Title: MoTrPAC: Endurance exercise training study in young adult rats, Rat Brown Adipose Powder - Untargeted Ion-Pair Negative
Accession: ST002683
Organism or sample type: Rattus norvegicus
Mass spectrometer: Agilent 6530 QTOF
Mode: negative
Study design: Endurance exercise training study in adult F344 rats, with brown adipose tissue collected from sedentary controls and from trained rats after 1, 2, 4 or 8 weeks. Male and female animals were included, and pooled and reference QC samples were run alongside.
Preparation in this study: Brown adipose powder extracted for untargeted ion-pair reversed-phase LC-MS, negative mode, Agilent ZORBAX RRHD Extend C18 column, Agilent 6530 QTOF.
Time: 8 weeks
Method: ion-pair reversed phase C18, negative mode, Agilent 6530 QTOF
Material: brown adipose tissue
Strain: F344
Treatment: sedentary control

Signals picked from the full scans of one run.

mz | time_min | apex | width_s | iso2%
234.976 | 3.28 | 1.8e4 | 45 | -
267.074 | 3.56 | 3.3e4 | 14 | -
315.081 | 3.74 | 3.2e4 | 9 | 5
146.046 | 3.76 | 5.1e4 | 9 | -
331.047 | 3.76 | 1.8e4 | 8 | -
245.971 | 3.76 | 1.6e4 | 8 | -
183.971 | 3.76 | 1.5e4 | 6 | -
116.929 | 3.86 | 2.6e4 | 28 | -
234.976 | 3.93 | 1.3e4 | 27 | -
217.003 | 3.96 | 1.9e4 | 25 | -
158.939 | 4.17 | 1.5e4 | 25 | -
183.016 | 4.57 | 2.1e4 | 8 | -
167.021 | 4.57 | 1.8e4 | 9 | -
164.072 | 4.62 | 1.3e4 | 7 | -
158.939 | 4.72 | 1.7e4 | 84 | -
569.103 | 5.01 | 1.2e4 | 10 | -
547.122 | 5.02 | 7.0e4 | 10 | 4
487.100 | 5.02 | 5.7e4 | 10 | 5
428.027 | 5.02 | 2.1e4 | 9 | 4
605.036 | 5.02 | 2.0e4 | 10 | 11
425.081 | 5.16 | 3.1e4 | 9 | 13
291.989 | 5.24 | 1.7e4 | 72 | -
217.003 | 5.24 | 1.6e4 | 49 | -
333.060 | 5.31 | 7.4e4 | 5 | 3
445.054 | 5.36 | 1.0e5 | 8 | -
355.042 | 5.47 | 1.4e4 | 6 | -
980.018 | 5.49 | 5.1e5 | 4 | 4
273.039 | 5.49 | 1.2e5 | 6 | 2
547.084 | 5.49 | 7.2e4 | 4 | 5
1037.932 | 5.49 | 5.2e4 | 4 | 12
1051.947 | 5.49 | 4.7e4 | 4 | 8
372.964 | 5.49 | 3.9e4 | 6 | -
1079.942 | 5.49 | 2.0e4 | 4 | -
569.066 | 5.49 | 1.7e4 | 5 | -
1023.978 | 5.49 | 1.7e4 | 3 | -
966.002 | 5.49 | 1.4e4 | 3 | -
843.110 | 5.49 | 1.3e4 | 4 | -
134.048 | 5.67 | 1.0e5 | 5 | -
326.111 | 5.67 | 7.5e4 | 5 | -
439.044 | 5.67 | 4.0e4 | 6 | -
